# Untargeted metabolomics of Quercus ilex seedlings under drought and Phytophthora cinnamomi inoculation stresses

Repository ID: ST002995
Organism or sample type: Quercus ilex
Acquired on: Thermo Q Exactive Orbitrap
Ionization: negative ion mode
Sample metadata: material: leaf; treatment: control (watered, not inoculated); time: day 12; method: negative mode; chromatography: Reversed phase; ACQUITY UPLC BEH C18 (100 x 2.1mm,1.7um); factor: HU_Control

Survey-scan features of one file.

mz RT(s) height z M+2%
549.1721 314 8.9e5 1 -
355.0457 314 8.5e5 1 -
425.0491 314 8.5e5 1 13
371.1344 314 8.4e5 - -
409.1350 315 8.8e6 1 3
413.1451 315 2.2e6 1 -
507.1129 315 1.1e6 1 -
391.1608 315 2.4e6 1 -
259.1661 315 2.1e6 1 -
441.1611 315 2.1e6 1 -
112.9822 315 2.0e6 - -
477.1036 315 1.8e6 1 -
617.1124 315 1.3e6 1 -
163.0400 316 7.9e6 1 -
119.0500 316 1.0e6 - -
231.0272 316 1.0e6 - -
317.1213 316 1.0e6 1 -
391.1032 316 9.6e5 1 -
271.1162 316 3.1e6 1 -
495.1507 316 2.2e6 1 23
301.1055 316 1.7e6 - -
361.1402 316 1.2e6 1 -
323.0873 316 8.9e5 - -
505.0963 316 8.3e5 1 -
447.1506 316 2.5e6 1 -
216.9282 316 1.3e6 - -
170.9853 317 1.1e6 - -
186.1134 317 4.4e6 1 -
393.1555 317 2.2e6 1 -
371.0745 317 1.4e6 1 -
415.1244 317 4.3e6 1 -
449.1087 317 2.0e6 1 35
309.0744 317 1.8e6 1 31
115.0034 317 1.4e6 - -
194.9463 317 1.3e6 - -
601.2134 317 1.3e6 1 -
269.1005 317 1.0e6 - -
273.0979 317 3.1e6 1 -
213.0767 317 8.7e5 - -
469.0516 318 4.6e6 2 -
499.1797 318 3.6e6 1 -
433.1137 318 2.4e6 1 -
483.1637 318 1.6e6 1 -
89.0243 318 1.5e6 - -
481.1348 318 1.1e6 1 -
605.1856 318 1.1e6 1 -
245.0929 318 8.2e5 1 -
589.1688 318 9.3e5 1 -
433.0409 319 4.2e6 1 5
513.1165 319 1.6e6 1 31
547.1564 319 1.1e6 1 -
540.1353 319 7.7e5 1 -
521.1773 319 2.4e6 1 7
575.1168 319 1.8e6 1 -
547.0700 319 1.4e6 1 -
465.1035 319 1.1e6 1 -
444.0934 319 1.1e6 1 -
407.1344 319 9.5e5 1 -
577.0599 319 9.0e5 1 -
501.1955 319 2.4e6 1 -
545.1273 319 1.7e6 1 -
147.0450 319 7.9e5 - -
78.9589 320 2.5e6 - -
193.0504 320 8.8e5 - -
138.0195 320 1.3e6 - -
379.1970 320 8.6e5 1 -
517.1917 320 8.4e5 1 -
567.2078 320 3.9e6 1 7
130.9440 320 2.9e6 - -
787.2662 321 5.4e6 1 12
521.2019 321 8.9e5 1 -
855.2536 321 8.3e5 1 -
174.9559 321 6.1e6 - -
331.1218 321 1.8e6 1 -
265.0750 321 7.8e5 - -
597.2184 321 3.4e6 1 9
78.9589 321 3.2e6 - -
461.1662 322 4.2e6 1 -
549.1721 322 3.5e6 1 6
551.2121 322 1.4e6 1 -
541.2286 322 1.0e6 1 -
553.1747 322 1.0e6 1 -
164.9568 322 7.6e6 - -
259.1104 322 6.4e6 1 32
321.1104 322 4.9e6 1 -
110.9757 322 3.9e6 - -
414.0615 322 1.3e6 1 -
165.0555 322 1.2e6 - -
364.1480 322 1.0e6 - -
597.1614 322 8.8e5 1 -
879.2143 322 8.1e5 1 18
537.1603 322 7.9e5 1 -
413.1451 322 1.2e6 1 -
621.0805 322 1.0e6 2 -
641.1355 323 2.8e6 1 9
449.1086 323 2.3e6 1 23
413.1085 323 8.4e5 1 -
363.1446 323 4.5e6 - -
78.9590 323 3.0e6 - -
113.0606 323 2.5e6 - -
413.2178 323 1.3e6 1 -
281.0276 323 5.6e6 1 -
403.1606 323 1.8e6 1 -
427.1219 323 1.2e6 1 -
363.1196 324 5.3e6 1 3
157.0504 324 4.0e6 1 -
115.0398 324 3.8e6 - -
287.0535 324 1.5e6 - -
457.1116 324 1.0e6 - -
435.1656 324 8.9e5 1 -
257.0642 324 7.1e6 1 55
85.0658 324 6.4e6 1 -
113.0606 324 5.7e6 1 -
261.1341 324 2.5e6 1 -
129.0556 324 1.7e6 - -
309.0355 324 1.4e6 - -
493.1926 324 1.3e6 1 -
651.1905 324 1.1e6 - -
325.0514 324 1.1e6 - -
441.1762 324 1.1e6 1 -
575.1378 324 1.1e6 1 -
605.1276 324 9.6e5 1 -
543.1273 324 9.5e5 1 32
427.1372 324 9.1e5 - -
505.1926 325 3.7e6 1 -
453.1013 325 2.0e6 1 -
377.1239 325 1.5e6 1 -
417.1402 325 7.7e5 - -
373.0537 325 4.1e6 1 -
257.0456 325 1.2e6 1 -
483.0908 325 1.1e6 1 -
621.1432 325 6.3e6 1 7
433.1137 325 5.5e6 1 3
675.2077 325 1.0e6 1 -
421.1137 326 2.2e6 1 -
443.1534 326 1.7e6 - -
305.1141 326 1.6e6 1 -
649.1899 326 1.5e6 1 -
551.2125 326 6.3e6 1 -
535.1064 326 2.4e6 1 -
619.2006 326 1.5e6 1 -
665.2063 326 1.4e6 1 -
78.9590 327 2.9e6 - -
271.1162 327 9.1e5 - -
547.1568 327 8.7e5 1 -
645.2396 327 2.6e6 1 9
549.1724 327 2.4e6 1 18
501.1957 327 2.4e6 1 -
483.1621 327 1.7e6 1 -
444.0935 327 9.1e5 - -
439.1818 328 5.4e6 1 4
587.1402 328 2.1e6 1 9
507.1689 328 8.2e5 1 -
505.1565 328 8.0e5 - -
713.0754 328 3.4e6 1 8
651.0755 328 1.5e6 1 33
567.2082 328 1.4e6 - -
683.0863 328 1.0e6 1 -
601.2055 328 7.9e5 1 35
633.2161 328 3.3e6 1 8
479.1556 328 3.0e6 1 -
663.2056 328 2.4e6 1 -
637.0804 329 3.9e6 1 10
399.1292 329 3.2e6 1 -
613.0829 329 2.4e6 1 -
679.2211 329 1.6e6 1 -
593.1482 329 1.6e6 1 -
415.0880 329 1.5e6 1 -
509.2233 329 3.1e6 1 -
451.1033 329 4.3e6 1 6
201.1131 329 1.4e6 1 -
413.1086 329 1.1e6 1 -
577.2105 329 8.7e5 1 -
345.1339 329 8.5e5 1 -
375.1657 330 9.1e6 1 3
443.1533 330 2.0e6 1 -
398.0877 330 1.8e6 1 -
481.1348 330 8.0e5 - -
200.1291 330 1.0e6 - -
463.1820 331 4.7e6 1 4
451.1244 331 1.8e6 1 -
195.0661 331 1.2e6 - -
523.2027 331 4.7e6 1 -
495.1871 331 2.4e6 1 -
273.0768 331 2.0e6 1 -
137.0242 331 2.0e6 1 -
387.0695 331 1.8e6 1 -
359.1244 331 1.0e6 1 -
166.9935 331 8.6e5 - -
441.0824 332 7.5e6 1 5
477.0672 332 3.9e6 1 -
567.2079 332 3.4e6 1 -
555.0750 332 2.8e6 1 5
477.1033 332 1.4e6 1 -
591.1901 332 1.1e6 1 -
487.1454 332 9.7e5 1 -
449.0723 332 6.4e6 1 5
199.0974 332 1.8e6 1 -
347.1496 332 9.7e5 1 -
207.9310 332 8.5e5 - -
113.9887 332 6.9e6 - -
78.9590 332 2.8e6 - -
112.9818 332 2.3e6 - -
363.0153 332 1.8e6 1 -
660.2083 332 1.6e6 1 -
359.1345 333 5.6e6 1 -
249.0225 333 4.1e6 1 4
487.1818 333 1.5e6 1 -
265.0750 333 3.5e6 1 6
379.1970 333 2.6e6 1 -
509.1657 333 9.9e5 1 -
247.0643 334 1.9e6 1 -
532.9660 334 9.3e5 1 -
431.0251 334 1.9e6 1 30
449.0361 334 1.5e6 1 -
261.1341 334 1.2e6 1 -
559.2180 334 1.0e6 1 -
481.0621 334 1.0e6 1 -
441.1222 334 8.3e5 - -
541.2077 334 7.8e5 1 -
843.2867 334 1.4e6 1 21
605.2060 334 1.3e6 1 -
589.1903 334 1.2e6 1 -
463.0514 334 9.2e5 1 -
889.0712 334 9.2e5 1 -
193.0504 334 8.5e5 - -
501.0286 335 3.6e6 1 6
130.9440 335 3.3e6 - -
451.1030 335 1.7e6 1 -
403.1605 335 1.7e6 1 -
134.8945 335 1.0e6 - -
555.2289 335 8.1e5 - -
427.1604 335 7.8e5 - -
507.2078 335 1.0e6 1 23
549.3058 335 8.0e5 - -
431.1918 335 9.1e6 1 3
487.3054 335 2.8e6 1 31
408.1506 335 2.3e6 1 -
173.0817 335 2.3e6 1 -
569.2644 335 1.0e6 1 -
571.1275 335 9.5e5 1 -
444.0720 335 9.3e5 - -
563.3115 335 8.7e5 1 -
483.1635 335 7.9e5 - -
381.1318 335 9.1e6 1 29
183.1023 335 3.0e6 1 -
345.1550 335 2.0e6 1 25
511.1197 335 1.5e6 1 -
583.2799 335 1.5e6 1 -
514.3241 335 1.0e6 1 -
285.0402 335 9.3e5 - -
130.9440 336 3.4e6 - -
541.1346 336 3.3e6 1 7
617.1329 336 3.2e6 1 8
499.1800 336 1.4e6 1 -
565.3211 336 1.4e6 1 -
515.1743 336 1.1e6 1 -
505.1923 336 9.5e5 1 -
226.9783 336 4.0e6 - -
89.0243 336 1.6e6 - -
175.0973 336 9.0e5 - -
279.1235 336 7.7e5 - -
577.1901 336 1.9e6 1 -
463.0869 336 1.2e6 1 -
377.1813 337 7.2e6 1 3
477.1976 337 2.0e6 1 -
445.1694 337 2.4e6 1 -
565.2287 337 1.8e6 1 -
581.2237 338 2.2e6 1 6
611.2339 338 1.5e6 1 -
427.1220 338 1.1e6 1 -
457.1119 338 7.7e5 1 -
78.9589 338 2.6e6 - -
485.1883 338 1.0e6 - -
551.1781 338 9.0e5 - -
551.2131 338 3.2e6 1 -
435.1293 338 9.2e5 1 -
471.1869 339 6.3e6 1 5
539.1742 339 3.1e6 1 9
425.1815 339 1.3e6 1 -
505.2078 339 9.1e5 1 -
495.2082 339 8.0e6 1 5
439.1818 339 6.0e6 1 -
307.1396 339 3.8e6 1 -
563.1954 339 1.1e6 1 -
547.1795 339 8.6e5 1 -
491.1536 339 8.0e5 1 -
259.1104 339 2.1e6 1 33
179.1076 339 1.4e6 1 -
368.0560 339 1.4e6 1 -
507.1689 339 1.1e6 1 -
337.1266 339 1.1e6 1 -
393.1766 339 1.0e6 1 -
541.2074 339 7.7e5 - -
441.1978 340 3.0e6 1 -
377.1606 340 1.4e6 1 -
249.9635 340 9.6e5 - -
164.9568 340 6.4e6 - -
593.2060 340 2.7e6 1 -
113.9887 340 7.7e6 - -
535.2178 340 3.6e6 1 -
521.1660 340 2.4e6 1 -
479.2133 340 1.0e6 1 -
319.1394 340 8.1e5 1 -
161.0454 341 3.2e6 - -
539.2343 341 1.6e6 1 -
423.1659 341 3.1e6 1 -
489.1249 341 8.4e5 1 -
569.1871 341 3.3e6 1 9
451.1032 342 4.2e6 1 5
78.9590 342 2.7e6 - -
431.1556 342 1.7e6 1 -
551.1769 342 1.5e6 1 -
565.0959 342 1.0e6 1 -
375.1657 342 5.6e6 1 -
435.2233 342 4.8e6 1 3
475.1818 342 3.0e6 1 -
515.0438 342 1.9e6 1 -
399.1292 342 1.6e6 1 -
489.1608 342 1.3e6 1 -
895.1208 342 1.1e6 1 -
521.2021 342 9.3e5 1 -
567.2079 342 2.8e6 1 -
503.2110 342 1.2e6 1 -
443.1540 342 1.0e6 1 -
130.9440 343 2.9e6 - -
467.1169 343 1.2e6 1 -
113.9887 343 7.5e6 - -
477.0672 343 2.3e6 1 -
597.2181 343 1.2e6 1 -
359.1345 344 5.4e6 1 3
505.2074 344 4.1e6 1 -
509.1635 344 2.3e6 1 -
539.1533 344 1.7e6 1 -
555.2232 344 1.4e6 1 -
501.1606 344 1.1e6 1 -
519.1866 344 1.1e6 1 -
565.1922 344 1.1e6 1 -
575.1971 344 1.1e6 1 -
603.1847 344 9.2e5 1 -
555.1687 344 8.2e5 1 -
619.2007 344 1.5e6 1 14
433.1700 344 1.3e6 1 -
361.0926 344 1.2e6 1 -
365.1812 345 8.5e6 1 4
431.0592 345 5.2e6 1 3
393.1765 345 5.0e6 1 4
317.0663 345 3.9e6 1 -
521.1659 345 2.2e6 1 -
461.1643 345 2.1e6 1 26
403.1606 345 1.9e6 1 -
393.1562 345 1.6e6 1 -
166.9936 345 1.0e6 - -
433.1137 345 9.0e5 1 -
459.2234 345 8.8e5 1 -
597.1603 345 8.6e5 1 -
473.1661 345 1.0e6 1 -
161.0606 345 7.8e5 - -
573.2337 345 2.7e6 1 7
470.1777 345 1.2e6 - -
619.2391 345 1.0e6 1 -
495.0934 345 9.6e5 1 -
154.9735 345 8.4e5 - -
499.2030 346 1.1e6 1 -
503.1771 346 9.1e5 1 -
599.1038 347 5.4e6 1 8
441.1975 347 3.2e6 1 -
401.0486 347 3.2e6 1 -
713.0966 347 9.5e5 1 -
112.9818 347 3.0e6 - -
345.0975 347 1.3e6 1 -
437.1662 347 9.1e5 1 -
435.0929 348 1.7e6 1 -
379.1971 348 1.5e6 1 -
447.1865 348 8.5e5 1 -
375.1657 348 5.9e6 1 -
477.1975 348 5.5e6 1 -
577.0807 348 4.6e6 1 -
271.1550 348 1.9e6 1 -
561.0648 348 1.9e6 1 -
517.1917 348 1.7e6 1 -
651.2484 348 9.5e5 1 -
531.0750 348 3.0e6 1 -
629.1143 348 8.7e5 1 -
113.9887 349 7.5e6 - -
316.9935 349 4.8e6 1 -
331.0092 349 4.3e6 1 -
765.0940 349 3.7e6 1 12
461.0724 349 2.1e6 1 -
363.0356 349 1.8e6 1 -
299.9909 349 8.5e5 - -
603.0049 349 3.2e6 1 -
481.1137 349 3.8e6 1 7
451.1642 349 2.1e6 1 -
349.0198 349 1.7e6 1 -
344.9883 349 1.4e6 1 -
624.9867 349 8.8e5 1 -
400.9239 349 7.7e5 - -
368.9860 350 1.9e6 1 -
307.1396 350 1.3e6 1 -
